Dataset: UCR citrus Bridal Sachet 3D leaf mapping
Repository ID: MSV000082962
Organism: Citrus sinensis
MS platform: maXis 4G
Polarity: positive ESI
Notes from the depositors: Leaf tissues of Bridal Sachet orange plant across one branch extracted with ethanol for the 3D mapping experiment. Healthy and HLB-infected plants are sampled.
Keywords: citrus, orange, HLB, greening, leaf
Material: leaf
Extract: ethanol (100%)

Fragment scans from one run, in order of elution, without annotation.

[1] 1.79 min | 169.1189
Ion m/z, abundance
169.1193, 1.000
133.0439, 0.138
109.0679, 0.079
151.0985, 0.063

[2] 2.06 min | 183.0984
Ion m/z, abundance
183.0991, 1.000
159.9673, 0.420
141.9646, 0.128
129.0567, 0.125
166.1366, 0.095
107.0627, 0.085
105.9583, 0.079
155.1287, 0.079
136.9568, 0.069
177.9800, 0.069
148.9758, 0.062
164.1121, 0.059
106.9377, 0.056

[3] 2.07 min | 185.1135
Ion m/z, abundance
185.1124, 1.000
147.0724, 0.153
107.9545, 0.125
166.0373, 0.085
163.1149, 0.075
127.0759, 0.068
147.0492, 0.064

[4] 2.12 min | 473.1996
Ion m/z, abundance
225.1486, 1.000
459.2779, 1.000
207.1361, 0.687
473.1941, 0.510
145.0448, 0.414
208.1412, 0.377
189.1288, 0.265
471.2125, 0.233
133.0838, 0.225
222.1129, 0.197
226.1498, 0.197
127.0385, 0.181
309.1784, 0.149
231.0474, 0.137

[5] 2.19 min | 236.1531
Ion m/z, abundance
173.0999, 1.000
219.0867, 0.190
182.1051, 0.119
164.0952, 0.102
109.1020, 0.085
201.0771, 0.047
236.1556, 0.047
203.0917, 0.042
173.1776, 0.040
101.0541, 0.035
183.0656, 0.033
87.0216, 0.032
145.0741, 0.031
156.0067, 0.031

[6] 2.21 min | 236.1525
Ion m/z, abundance
173.1004, 1.000
219.0905, 0.109
164.0945, 0.104
182.1060, 0.091
145.0664, 0.085
236.1491, 0.052
174.1019, 0.048
201.0784, 0.038
207.0999, 0.031
112.9893, 0.030
201.0542, 0.029
109.1015, 0.028
164.7987, 0.025
136.0614, 0.024

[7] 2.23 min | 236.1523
Ion m/z, abundance
173.1009, 1.000
219.0910, 0.181
201.0803, 0.138
216.0196, 0.122
236.1539, 0.094
138.0627, 0.092
112.9874, 0.078
164.0956, 0.078
182.1034, 0.078
173.0588, 0.057
219.0430, 0.057
129.0650, 0.053
220.0401, 0.053
136.0645, 0.050

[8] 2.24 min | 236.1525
Ion m/z, abundance
173.0993, 1.000
201.0801, 0.167
164.0912, 0.128
134.1047, 0.092
219.0874, 0.092
146.0682, 0.079
119.0076, 0.077
136.0653, 0.077
191.0598, 0.077
190.0007, 0.074
113.0004, 0.056
183.0630, 0.056
219.1443, 0.056
129.0690, 0.054

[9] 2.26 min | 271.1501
Ion m/z, abundance
271.1502, 1.000
247.0838, 0.204
230.0763, 0.027
130.9974, 0.025
129.0291, 0.024
265.0919, 0.022
83.0854, 0.021
119.9428, 0.021
142.9991, 0.019
193.1253, 0.017
201.0869, 0.017
220.0893, 0.017
173.0099, 0.016
213.1128, 0.016

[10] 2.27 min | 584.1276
Ion m/z, abundance
455.0930, 1.000
584.1247, 0.778
437.0792, 0.770
433.1162, 0.524
369.0183, 0.476
313.0740, 0.373
387.0258, 0.302
566.1425, 0.294
230.0361, 0.278
283.0588, 0.278
473.0852, 0.278
572.2424, 0.278
310.0190, 0.270
363.0807, 0.262

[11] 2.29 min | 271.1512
Ion m/z, abundance
271.1507, 1.000
252.0954, 0.059
247.0794, 0.028
212.0600, 0.014
121.0607, 0.013
163.0588, 0.011
178.9896, 0.011
190.0466, 0.011
217.9983, 0.011
161.0142, 0.010
173.0458, 0.010
229.0881, 0.010
247.0503, 0.010
245.8436, 0.010

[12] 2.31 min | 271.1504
Ion m/z, abundance
271.1494, 1.000
247.0859, 0.028
172.0333, 0.025
184.0670, 0.019
175.0481, 0.018
235.0744, 0.018
131.0009, 0.014
213.0745, 0.013
211.0497, 0.012
249.0366, 0.011
179.0855, 0.011
242.0503, 0.011
265.0921, 0.011
246.0316, 0.009

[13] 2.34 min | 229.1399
Ion m/z, abundance
229.1383, 1.000
187.0101, 0.163
167.0195, 0.129
128.9451, 0.119
107.0629, 0.109
163.9862, 0.109
127.0332, 0.094
193.1671, 0.074

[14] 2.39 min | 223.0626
Ion m/z, abundance
223.0610, 1.000
209.0111, 0.308
207.0341, 0.226
208.0359, 0.192
117.0917, 0.178
203.0488, 0.149
191.9952, 0.144
213.0148, 0.120
167.0604, 0.115
176.9759, 0.106
205.1312, 0.091
206.9845, 0.087
210.0069, 0.082
191.0026, 0.067

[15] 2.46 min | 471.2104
Ion m/z, abundance
471.2089, 1.000
160.0732, 0.266
469.1634, 0.220
209.0585, 0.188
165.0891, 0.156
205.1199, 0.156
371.1444, 0.151
128.0411, 0.138
371.0019, 0.138
469.2674, 0.138
197.0108, 0.133
365.0466, 0.133
139.0723, 0.124
86.0323, 0.119

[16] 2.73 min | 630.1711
Ion m/z, abundance
303.0857, 1.000
465.1384, 0.269
449.1417, 0.228
153.0173, 0.161
301.0698, 0.141
476.1138, 0.118
304.0870, 0.105
85.0269, 0.099
431.1299, 0.076
377.0566, 0.071
630.1693, 0.070
129.0543, 0.068
177.0542, 0.065
281.0648, 0.065

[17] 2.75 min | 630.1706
Ion m/z, abundance
303.0846, 1.000
465.1388, 0.276
153.0174, 0.188
630.1711, 0.187
476.1134, 0.182
304.0879, 0.181
449.1437, 0.165
147.0628, 0.135
129.0556, 0.114
177.0547, 0.106
450.1446, 0.089
377.0539, 0.085
85.0281, 0.071
395.0673, 0.066

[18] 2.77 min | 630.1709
Ion m/z, abundance
303.0860, 1.000
465.1403, 0.240
476.1142, 0.215
449.1457, 0.188
630.1694, 0.158
304.0901, 0.111
431.1306, 0.101
85.0283, 0.086
331.0999, 0.075
177.0563, 0.074
153.0168, 0.070
147.0667, 0.064
395.0646, 0.060
477.1189, 0.054

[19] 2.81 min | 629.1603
Ion m/z, abundance
303.0862, 1.000
301.0698, 0.983
302.0706, 0.395
609.1741, 0.374
375.0416, 0.344
393.0427, 0.330
463.1214, 0.326
331.1000, 0.303
449.1458, 0.208
359.0431, 0.204
376.0411, 0.194
394.0533, 0.194
323.0479, 0.190
304.0841, 0.177

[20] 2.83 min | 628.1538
Ion m/z, abundance
301.0682, 1.000
331.1029, 0.419
303.0894, 0.389
375.0385, 0.341
305.2421, 0.317
449.1336, 0.258
304.0896, 0.251
464.1288, 0.240
363.1779, 0.234
393.0388, 0.234
359.2775, 0.222
147.0848, 0.210
325.0421, 0.210
381.0861, 0.210

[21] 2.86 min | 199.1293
Ion m/z, abundance
199.1308, 1.000
183.1461, 0.248
109.1003, 0.125
197.0045, 0.099
121.0974, 0.080
169.1406, 0.061
181.1096, 0.056
146.9942, 0.051
186.0277, 0.051
124.0852, 0.048
155.1410, 0.048
141.0911, 0.045
163.1071, 0.045
128.9485, 0.043

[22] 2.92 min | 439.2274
Ion m/z, abundance
439.2329, 1.000
355.0754, 0.157
423.1504, 0.137
289.0246, 0.127
122.0617, 0.123
301.0066, 0.117
334.1245, 0.100
222.1143, 0.097
210.0860, 0.093
113.0575, 0.090
431.7048, 0.090
355.1814, 0.083
171.0811, 0.080
419.2690, 0.080

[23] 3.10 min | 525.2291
Ion m/z, abundance
525.2237, 1.000
481.2289, 0.172
251.2010, 0.163
339.1422, 0.158
507.2137, 0.158
133.0993, 0.149
470.6826, 0.149
509.7516, 0.149
109.0382, 0.140
367.1819, 0.140
395.0984, 0.140
523.2020, 0.140
161.1317, 0.130
381.0183, 0.130

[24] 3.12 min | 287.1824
Ion m/z, abundance
287.1809, 1.000
233.1574, 0.152
285.1453, 0.139
265.0078, 0.119
285.0221, 0.115
149.0551, 0.094
117.0340, 0.090
234.9917, 0.090
215.0207, 0.078
253.2361, 0.078
175.0202, 0.074
222.0687, 0.074
230.1233, 0.070
124.0352, 0.066

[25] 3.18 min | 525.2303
Ion m/z, abundance
525.2363, 1.000
523.2172, 0.221
481.2522, 0.217
287.0340, 0.205
158.0179, 0.164
523.3005, 0.160
109.0298, 0.143
149.1019, 0.143
437.1369, 0.143
253.1015, 0.135
381.0999, 0.135
464.6512, 0.135
490.2008, 0.131
507.9958, 0.123

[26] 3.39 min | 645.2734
Ion m/z, abundance
645.2724, 1.000
483.2199, 0.075
484.2229, 0.068
331.1245, 0.047
486.1554, 0.045
284.2021, 0.035
97.0237, 0.032
367.1044, 0.032
155.0682, 0.030
281.1815, 0.030
347.0946, 0.030
205.1267, 0.029
300.1955, 0.029
333.1202, 0.028

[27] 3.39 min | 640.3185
Ion m/z, abundance
281.1713, 1.000
282.1735, 0.222
207.1360, 0.219
316.0591, 0.154
483.2154, 0.131
331.0825, 0.115
331.1248, 0.089
443.2343, 0.070
638.1848, 0.070
281.1249, 0.066
119.0838, 0.065
311.1454, 0.065
123.0448, 0.060
168.0142, 0.059

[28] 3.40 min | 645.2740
Ion m/z, abundance
645.2739, 1.000
483.2142, 0.101
331.1201, 0.035
642.2592, 0.035
129.0661, 0.033
162.0594, 0.030
191.1170, 0.027
643.2947, 0.026
314.2918, 0.025
627.2814, 0.025
475.8218, 0.024
640.8531, 0.024
175.1517, 0.023
453.7262, 0.022

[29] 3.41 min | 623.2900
Ion m/z, abundance
281.1730, 1.000
282.1790, 0.347
207.1340, 0.146
171.1143, 0.072
300.1880, 0.049
343.3085, 0.046
509.0363, 0.042
128.0548, 0.040
623.2965, 0.040
155.0378, 0.037
149.0608, 0.036
251.0914, 0.036
294.0561, 0.036
467.2672, 0.036

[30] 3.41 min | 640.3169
Ion m/z, abundance
281.1716, 1.000
282.1777, 0.312
331.0803, 0.221
299.1824, 0.127
638.2050, 0.108
207.0634, 0.089
637.1953, 0.061
189.0940, 0.057
207.1335, 0.054
529.1126, 0.054
281.0864, 0.053
316.0547, 0.053
331.1212, 0.053
540.1822, 0.053

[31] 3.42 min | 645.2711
Ion m/z, abundance
645.2733, 1.000
483.2151, 0.148
282.1730, 0.121
281.1743, 0.095
357.0912, 0.079
146.0541, 0.074
249.1134, 0.071
371.2065, 0.071
453.8033, 0.071
391.2012, 0.067
209.1837, 0.064
257.1548, 0.064
131.0656, 0.062
245.0602, 0.062

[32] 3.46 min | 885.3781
Ion m/z, abundance
885.3799, 1.000
157.0990, 0.112
146.0573, 0.108
217.1310, 0.076
185.0898, 0.070
330.1417, 0.067
331.1467, 0.055
276.1019, 0.053
329.1157, 0.053
385.1792, 0.052
694.2594, 0.046
745.3398, 0.046
378.1777, 0.044
558.2014, 0.043

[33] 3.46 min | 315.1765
Ion m/z, abundance
205.1264, 1.000
149.0589, 0.469
250.9456, 0.469
233.0703, 0.449
260.0927, 0.449
150.0623, 0.428
105.0343, 0.408
189.1631, 0.408
218.9551, 0.408
241.1048, 0.408
172.0966, 0.367
163.9048, 0.347
241.0545, 0.286
269.1216, 0.286

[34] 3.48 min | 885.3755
Ion m/z, abundance
885.3831, 1.000
157.0959, 0.369
146.0602, 0.331
377.1481, 0.171
133.0864, 0.164
89.0598, 0.160
276.0930, 0.157
255.1195, 0.129
781.3256, 0.129
169.1019, 0.118
318.0552, 0.115
118.9740, 0.112
173.0831, 0.112
543.1896, 0.112

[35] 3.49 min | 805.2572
Ion m/z, abundance
497.1434, 1.000
153.0172, 0.521
195.0640, 0.434
153.0535, 0.275
149.0596, 0.273
179.0322, 0.222
498.1497, 0.168
150.0693, 0.118
147.0673, 0.112
495.1419, 0.099
657.1790, 0.099
325.1092, 0.088
161.1429, 0.086
203.0322, 0.086

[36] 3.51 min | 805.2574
Ion m/z, abundance
497.1411, 1.000
153.0185, 0.405
195.0625, 0.226
498.1519, 0.226
149.0593, 0.198
179.0353, 0.165
479.1328, 0.132
311.1001, 0.130
522.1481, 0.102
207.0698, 0.093
539.1519, 0.093
252.0842, 0.089
563.1486, 0.085
177.0144, 0.083

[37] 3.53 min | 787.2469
Ion m/z, abundance
311.0883, 1.000
479.1340, 0.346
312.0988, 0.232
480.1323, 0.215
85.0275, 0.194
229.0903, 0.169
315.0925, 0.156
477.3048, 0.152
481.1147, 0.152
219.0275, 0.148
236.1107, 0.148
129.0540, 0.139
231.1069, 0.139
355.0736, 0.139

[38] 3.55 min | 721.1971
Ion m/z, abundance
207.0639, 1.000
175.0374, 0.386
316.0564, 0.177
147.0412, 0.173
177.0519, 0.091
133.0255, 0.081
192.0379, 0.081
438.3165, 0.071
93.0657, 0.065
575.1726, 0.065
309.9258, 0.063
337.0843, 0.061
276.9879, 0.057
406.4780, 0.055

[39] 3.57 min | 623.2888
Ion m/z, abundance
281.1719, 1.000
299.1809, 0.428
282.1746, 0.202
300.1895, 0.183
323.2561, 0.174
207.1347, 0.110
289.2478, 0.092
305.2555, 0.092
586.8631, 0.089
307.2785, 0.070
325.2742, 0.065
163.1591, 0.062
171.1163, 0.062
354.6516, 0.061

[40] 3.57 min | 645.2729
Ion m/z, abundance
645.2715, 1.000
177.0540, 0.083
549.6299, 0.070
303.1364, 0.067
204.0653, 0.061
643.3029, 0.061
285.1158, 0.060
543.2915, 0.055
252.0951, 0.052
363.2282, 0.052
431.1526, 0.050
174.0644, 0.044
291.0759, 0.044
490.1477, 0.044

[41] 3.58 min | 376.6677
Ion m/z, abundance
376.6664, 1.000
354.6588, 0.375
362.6782, 0.323
340.6588, 0.290
355.1551, 0.238
292.1377, 0.194
232.1044, 0.190
185.0433, 0.185
254.0067, 0.165
256.0230, 0.121
352.1573, 0.121
136.0759, 0.113
259.1255, 0.109
285.1024, 0.109

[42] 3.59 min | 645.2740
Ion m/z, abundance
645.2697, 1.000
303.1261, 0.279
285.1240, 0.148
483.2259, 0.100
468.1947, 0.091
362.2143, 0.089
317.2228, 0.083
642.8481, 0.081
604.6985, 0.076
301.1192, 0.072
551.1056, 0.072
109.1026, 0.068
99.0474, 0.065
336.1956, 0.063

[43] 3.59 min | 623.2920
Ion m/z, abundance
281.1737, 1.000
282.1794, 0.285
323.2606, 0.264
415.2694, 0.182
391.0992, 0.174
161.0873, 0.153
171.1152, 0.153
307.2568, 0.149
290.1400, 0.141
173.1534, 0.132
465.1877, 0.132
308.2729, 0.128
540.0026, 0.128
245.1967, 0.124

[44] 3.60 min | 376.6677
Ion m/z, abundance
376.6678, 1.000
354.6563, 0.203
355.1577, 0.129
341.1668, 0.114
324.1532, 0.076
355.6590, 0.070
340.6637, 0.065
300.1079, 0.063
346.1319, 0.061
321.1492, 0.059
298.1004, 0.049
316.1311, 0.044
280.1212, 0.042
107.0491, 0.040

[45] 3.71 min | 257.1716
Ion m/z, abundance
257.1718, 1.000
167.1017, 0.078
239.1785, 0.067
89.0560, 0.061
213.1092, 0.050
83.0494, 0.047
255.1600, 0.047
105.0681, 0.031

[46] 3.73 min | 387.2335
Ion m/z, abundance
387.2348, 1.000
269.1191, 0.032
254.1635, 0.021
173.0733, 0.020
222.0874, 0.020
248.9402, 0.020
366.0966, 0.020
131.0661, 0.018
181.0510, 0.018
284.1931, 0.016
167.0198, 0.016
252.8125, 0.016
369.0993, 0.016
191.0871, 0.015

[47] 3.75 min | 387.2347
Ion m/z, abundance
387.2344, 1.000
253.1625, 0.054
383.2356, 0.048
105.0719, 0.043
317.1001, 0.042
269.1392, 0.040
123.1142, 0.038
279.1044, 0.036
199.0737, 0.034
118.0955, 0.031
207.0642, 0.029
372.2530, 0.029
374.2234, 0.029
236.7933, 0.027

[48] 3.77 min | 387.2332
Ion m/z, abundance
387.2359, 1.000
149.1561, 0.047
156.0960, 0.042
368.0763, 0.042
121.0988, 0.041
303.1672, 0.039
383.0020, 0.039
281.0959, 0.038
316.0010, 0.036
167.0384, 0.035
279.0640, 0.035
341.1272, 0.035
356.0722, 0.035
166.0476, 0.033

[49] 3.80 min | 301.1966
Ion m/z, abundance
301.1967, 1.000
126.0135, 0.126
241.1462, 0.123
209.1122, 0.101
219.0168, 0.090
209.0839, 0.072
262.8909, 0.072
125.0580, 0.043
166.9835, 0.043
283.8463, 0.040

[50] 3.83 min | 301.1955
Ion m/z, abundance
301.1975, 1.000
299.1779, 0.120
173.1302, 0.084
221.0688, 0.084
178.9382, 0.081
281.1268, 0.081
282.2296, 0.075
255.1386, 0.069
261.1226, 0.057
244.9944, 0.051
249.9215, 0.042
212.9467, 0.039

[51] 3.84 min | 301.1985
Ion m/z, abundance
279.0586, 1.000
135.0647, 0.867
268.1539, 0.800
247.1691, 0.767
148.1255, 0.700
189.0411, 0.700
282.0724, 0.700
153.0704, 0.667
203.9604, 0.667
255.1012, 0.467
274.1075, 0.467

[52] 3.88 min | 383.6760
Ion m/z, abundance
383.6745, 1.000
374.6750, 0.101
360.6773, 0.068
368.6745, 0.053
375.1755, 0.040
231.1235, 0.032
176.0632, 0.030
255.0519, 0.028
298.1538, 0.027
350.6660, 0.027
376.1660, 0.027
308.1072, 0.026
282.1327, 0.025
173.0239, 0.024

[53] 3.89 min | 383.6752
Ion m/z, abundance
383.6757, 1.000
374.6673, 0.147
368.6705, 0.081
375.1765, 0.068
298.1294, 0.036
369.6745, 0.035
107.0482, 0.032
221.1042, 0.032
250.0855, 0.031
375.6714, 0.030
312.6640, 0.029
218.0880, 0.027
280.0903, 0.027
245.1367, 0.026

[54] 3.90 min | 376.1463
Ion m/z, abundance
376.1470, 1.000
130.0634, 0.111
374.1544, 0.068
170.0628, 0.054
219.0696, 0.041
366.6664, 0.037
133.0806, 0.034
304.1132, 0.034
207.0429, 0.033
224.0812, 0.031
291.0744, 0.031
167.1100, 0.030
280.0875, 0.029
332.0855, 0.029

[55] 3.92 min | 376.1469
Ion m/z, abundance
376.1465, 1.000
131.0687, 0.093
312.1161, 0.075
170.0571, 0.068
130.0629, 0.062
174.9689, 0.059
246.0682, 0.044
111.1153, 0.042
284.1198, 0.042
374.1586, 0.042
209.0688, 0.038
315.1063, 0.038
254.0508, 0.036
316.0012, 0.036

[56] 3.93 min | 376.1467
Ion m/z, abundance
376.1479, 1.000
130.0622, 0.246
167.0585, 0.074
266.0939, 0.072
252.0701, 0.066
202.0383, 0.062
286.1265, 0.060
312.0526, 0.058
298.0450, 0.056
297.1607, 0.054
346.1986, 0.052
131.0668, 0.050
262.0961, 0.050
284.0932, 0.050

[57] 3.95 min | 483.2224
Ion m/z, abundance
483.2185, 1.000
376.1457, 0.131
211.1341, 0.124
481.6953, 0.117
327.1103, 0.113
179.1056, 0.106
192.1784, 0.106
123.1095, 0.092
211.0992, 0.088
393.2484, 0.088
421.0944, 0.088
478.0020, 0.088
215.1418, 0.085
365.1085, 0.085

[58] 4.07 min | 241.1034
Ion m/z, abundance
241.1024, 1.000
149.0070, 0.061
177.9776, 0.054
185.9809, 0.050
214.0903, 0.050
228.1191, 0.050
237.0231, 0.047
220.0526, 0.043
209.1174, 0.041
131.9706, 0.038

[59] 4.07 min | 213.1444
Ion m/z, abundance
213.1442, 1.000
195.1250, 0.408
148.0000, 0.162
138.9955, 0.089
84.9518, 0.077
195.1647, 0.072
155.1048, 0.068
137.1017, 0.047

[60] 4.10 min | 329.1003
Ion m/z, abundance
327.2101, 1.000
299.0767, 0.923
327.1863, 0.871
270.0507, 0.846
286.0717, 0.820
299.0523, 0.820
318.1176, 0.744
319.1878, 0.744
263.0705, 0.718
126.9916, 0.666
294.2166, 0.641
203.0605, 0.589
269.0902, 0.589
294.9090, 0.589

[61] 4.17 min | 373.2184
Ion m/z, abundance
373.2210, 1.000
345.1431, 0.138
305.1132, 0.122
336.1441, 0.102
321.9963, 0.095
356.0641, 0.092
189.0914, 0.079
261.1125, 0.076
301.1220, 0.072
337.1407, 0.072
215.9942, 0.069
257.1853, 0.069
302.1904, 0.069
299.1019, 0.066

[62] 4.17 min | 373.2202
Ion m/z, abundance
373.2206, 1.000
264.1212, 0.126
271.8672, 0.109
330.1490, 0.109
118.0931, 0.073
363.2491, 0.073
247.1135, 0.070
306.0922, 0.070
283.9167, 0.066
285.1471, 0.066
334.0701, 0.053
353.0932, 0.053
357.0761, 0.053
283.0384, 0.050

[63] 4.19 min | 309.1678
Ion m/z, abundance
309.1656, 1.000
123.1296, 0.167
307.1823, 0.162
265.1411, 0.146
173.0783, 0.121
233.1611, 0.117
82.0725, 0.112
293.2065, 0.112
159.1374, 0.104
297.8912, 0.104
118.0903, 0.096
275.2015, 0.096
142.0843, 0.092
240.1260, 0.092

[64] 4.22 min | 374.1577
Ion m/z, abundance
325.1198, 1.000
365.1695, 0.500
176.0260, 0.430
244.0993, 0.361
170.9617, 0.326
253.9371, 0.326
125.0354, 0.314
201.1284, 0.314
199.0225, 0.302
247.1123, 0.302
228.0583, 0.279
174.0734, 0.268
146.9994, 0.256
203.1462, 0.256

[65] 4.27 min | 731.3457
Ion m/z, abundance
731.3411, 1.000
221.0864, 0.124
569.2932, 0.084
259.0751, 0.066
207.0604, 0.059
193.1257, 0.046
543.1041, 0.043
219.0799, 0.042
179.0786, 0.040
335.0697, 0.040
421.1309, 0.040
300.0476, 0.039
277.2018, 0.038
728.3331, 0.038

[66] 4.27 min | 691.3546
Ion m/z, abundance
269.1737, 1.000
270.1772, 0.227
349.2445, 0.178
159.1153, 0.152
261.1462, 0.106
83.0514, 0.089
173.0433, 0.082
202.1234, 0.082
688.7495, 0.075
279.1993, 0.072
286.0410, 0.070
309.2149, 0.070
169.0257, 0.065
350.2437, 0.065

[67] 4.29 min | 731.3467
Ion m/z, abundance
731.3495, 1.000
270.1759, 0.132
729.3346, 0.106
308.0591, 0.076
233.1828, 0.070
652.1663, 0.070
583.7311, 0.068
121.0292, 0.064
322.0879, 0.062
243.0838, 0.059
346.9745, 0.059
632.3171, 0.059
425.1591, 0.057
239.1666, 0.055

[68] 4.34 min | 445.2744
Ion m/z, abundance
445.2717, 1.000
443.2607, 0.336
270.9467, 0.086
426.3149, 0.077
354.9743, 0.060
358.9616, 0.051
193.1162, 0.049
117.0839, 0.047
286.0769, 0.045
328.1685, 0.045
136.9357, 0.036
346.0903, 0.034
443.7022, 0.026
351.1870, 0.024

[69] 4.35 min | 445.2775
Ion m/z, abundance
445.2773, 1.000
443.2652, 0.092
247.1243, 0.033
414.1464, 0.032
177.1071, 0.026
442.6902, 0.026
163.0289, 0.025
316.9811, 0.025
320.8596, 0.024
432.9397, 0.024
189.0889, 0.024
272.0233, 0.024
272.1037, 0.024
352.7315, 0.024

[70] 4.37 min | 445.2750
Ion m/z, abundance
445.2758, 1.000
426.3141, 0.038
341.0127, 0.026
384.9908, 0.024
127.0388, 0.023
381.0638, 0.023
315.1160, 0.022
331.2003, 0.020
443.2590, 0.020
102.0900, 0.019
402.1637, 0.019
239.0883, 0.017
427.2246, 0.017
443.3354, 0.017

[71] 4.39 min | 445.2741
Ion m/z, abundance
445.2780, 1.000
443.2566, 0.072
241.1027, 0.034
175.0441, 0.030
133.0832, 0.026
251.1840, 0.026
360.9159, 0.025
397.1947, 0.023
432.4987, 0.023
136.9246, 0.022
360.9836, 0.022
176.1324, 0.018

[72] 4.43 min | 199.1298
Ion m/z, abundance
111.0396, 1.000
81.0306, 0.957
139.0696, 0.341
188.0860, 0.125
112.0279, 0.122
128.9467, 0.110
155.0653, 0.098
168.9214, 0.094
137.0134, 0.090
158.9607, 0.078
91.8718, 0.063
141.0927, 0.059
177.9781, 0.055

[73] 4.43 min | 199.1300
Ion m/z, abundance
81.0299, 1.000
139.0737, 0.376
111.0389, 0.232
155.0826, 0.122
199.1294, 0.119
81.9995, 0.103
146.0389, 0.091
165.9714, 0.088
167.0761, 0.088
175.0678, 0.088
134.0577, 0.081
176.9676, 0.069
177.0465, 0.069
109.0921, 0.066

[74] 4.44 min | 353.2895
Ion m/z, abundance
85.0668, 1.000
177.1507, 0.503
87.0791, 0.281
103.0742, 0.206
121.0840, 0.181
86.0978, 0.122
178.1508, 0.109
253.1675, 0.103
179.0253, 0.094
120.0875, 0.091
143.0058, 0.091
271.1652, 0.084
258.1656, 0.081
122.1038, 0.075

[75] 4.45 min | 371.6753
Ion m/z, abundance
371.6753, 1.000
349.6608, 0.177
200.0300, 0.063
211.0902, 0.062
350.1575, 0.059
285.1476, 0.056
284.1151, 0.055
294.1459, 0.055
328.1577, 0.055
362.6695, 0.053
235.0823, 0.052
249.1145, 0.050
363.1731, 0.049
184.1698, 0.046

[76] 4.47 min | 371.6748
Ion m/z, abundance
343.0800, 1.000
371.6749, 0.746
344.0928, 0.369
353.6835, 0.194
349.6585, 0.168
357.0945, 0.157
327.0468, 0.149
315.0838, 0.146
340.6547, 0.142
340.6801, 0.138
165.0584, 0.131
311.0667, 0.127
311.6607, 0.123
314.0948, 0.123

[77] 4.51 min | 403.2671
Ion m/z, abundance
403.2665, 1.000
91.0508, 0.102
401.2667, 0.075
223.1004, 0.053
310.1541, 0.049
183.0172, 0.047
140.0634, 0.045
205.0880, 0.045
310.9668, 0.045
273.1637, 0.043
232.9656, 0.041
364.8712, 0.037
373.0790, 0.037
235.1297, 0.035

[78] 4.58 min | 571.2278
Ion m/z, abundance
571.2274, 1.000
159.1151, 0.276
323.1741, 0.268
569.2953, 0.139
117.0689, 0.092
177.1252, 0.089
160.1177, 0.054
324.1794, 0.051
147.0546, 0.048
526.4973, 0.028
145.0442, 0.024
105.0676, 0.023
187.1124, 0.018
325.1758, 0.018

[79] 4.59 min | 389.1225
Ion m/z, abundance
359.0767, 1.000
287.0497, 0.155
374.1159, 0.152
360.0706, 0.130
360.1321, 0.130
177.0562, 0.112
316.0658, 0.105
185.0688, 0.097
359.8843, 0.087
165.0144, 0.083
175.0750, 0.079
269.1663, 0.079
351.9853, 0.079
188.0453, 0.076

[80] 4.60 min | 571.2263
Ion m/z, abundance
571.2266, 1.000
159.1171, 0.458
569.2966, 0.457
323.1720, 0.396
324.1792, 0.120
117.0613, 0.080
331.1127, 0.073
526.5070, 0.070
186.1017, 0.057
291.0937, 0.054
389.2420, 0.054
301.0864, 0.051
357.9476, 0.051
98.9741, 0.047

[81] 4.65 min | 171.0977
Ion m/z, abundance
171.0998, 1.000
148.0245, 0.170
130.9990, 0.126

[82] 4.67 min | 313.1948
Ion m/z, abundance
313.1974, 1.000
149.0569, 0.116
256.8267, 0.116
158.0151, 0.093
159.0014, 0.093
182.1207, 0.093
231.0965, 0.085
237.1037, 0.085
194.9959, 0.081
121.0670, 0.077
258.8877, 0.073
311.0712, 0.062
177.1153, 0.050
285.0659, 0.050

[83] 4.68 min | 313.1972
Ion m/z, abundance
313.1963, 1.000
305.0740, 0.124
145.0449, 0.109
273.1085, 0.094
203.0642, 0.086
239.1018, 0.079
265.1424, 0.079
262.9833, 0.071
216.9708, 0.045

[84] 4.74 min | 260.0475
Ion m/z, abundance
225.0421, 1.000
224.0650, 0.841
223.0607, 0.576
260.0485, 0.541
226.0408, 0.460
227.0401, 0.408
195.0331, 0.352
186.0297, 0.292
167.0317, 0.192
187.0239, 0.140
207.0318, 0.110
243.0027, 0.102
252.0323, 0.098
228.0164, 0.089

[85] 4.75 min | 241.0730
Ion m/z, abundance
225.0427, 1.000
223.0627, 0.300
226.0423, 0.229
224.0622, 0.136
207.0314, 0.120
227.0182, 0.109
209.0114, 0.097
227.0420, 0.089
191.0009, 0.038
167.0538, 0.031
120.0868, 0.023
223.0121, 0.023
194.9606, 0.022

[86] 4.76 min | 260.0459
Ion m/z, abundance
225.0443, 1.000
224.0626, 0.746
223.0614, 0.622
195.0334, 0.597
260.0468, 0.552
226.0418, 0.366
167.0293, 0.240
227.0467, 0.233
186.0240, 0.153
196.0256, 0.128
227.0264, 0.122
243.0080, 0.122
228.0261, 0.091
252.0266, 0.087

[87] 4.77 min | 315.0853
Ion m/z, abundance
315.0888, 1.000
254.0535, 0.342
282.0505, 0.265
300.0614, 0.135
255.0560, 0.097
191.0316, 0.073
312.8420, 0.070
257.0435, 0.068
143.0955, 0.064
123.1230, 0.060
197.0604, 0.058
223.0603, 0.056
226.0695, 0.054
136.0154, 0.052

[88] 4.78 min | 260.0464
Ion m/z, abundance
225.0412, 1.000
224.0634, 0.550
227.0429, 0.381
226.0452, 0.360
195.0288, 0.277
209.0204, 0.232
223.0625, 0.170
196.0461, 0.163
223.0380, 0.145
223.2540, 0.121
132.9637, 0.111
187.0043, 0.111
184.9915, 0.104
214.1562, 0.100

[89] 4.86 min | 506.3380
Ion m/z, abundance
506.3364, 1.000
450.9892, 0.163
239.0949, 0.149
447.2923, 0.140
446.0387, 0.136
463.0089, 0.131
163.0806, 0.104
318.9966, 0.104
190.0291, 0.100
370.0678, 0.100
397.9868, 0.100
445.0531, 0.100
466.0272, 0.095
151.1047, 0.090

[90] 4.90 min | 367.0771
Ion m/z, abundance
365.0965, 1.000
286.1184, 0.365
349.2423, 0.355
292.9168, 0.327
151.0068, 0.308
173.1311, 0.308
261.0608, 0.308
81.0718, 0.280
245.9952, 0.252
206.1051, 0.243
271.0895, 0.224
335.0449, 0.224
255.0347, 0.215
95.0498, 0.206

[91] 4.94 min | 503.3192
Ion m/z, abundance
503.3164, 1.000
501.2966, 0.262
421.0481, 0.099
500.3729, 0.097
308.1238, 0.089
449.0399, 0.077
88.0373, 0.074
309.2201, 0.074
495.2948, 0.069
398.9837, 0.062
176.0652, 0.059
346.1542, 0.059
397.1209, 0.057
262.8993, 0.054
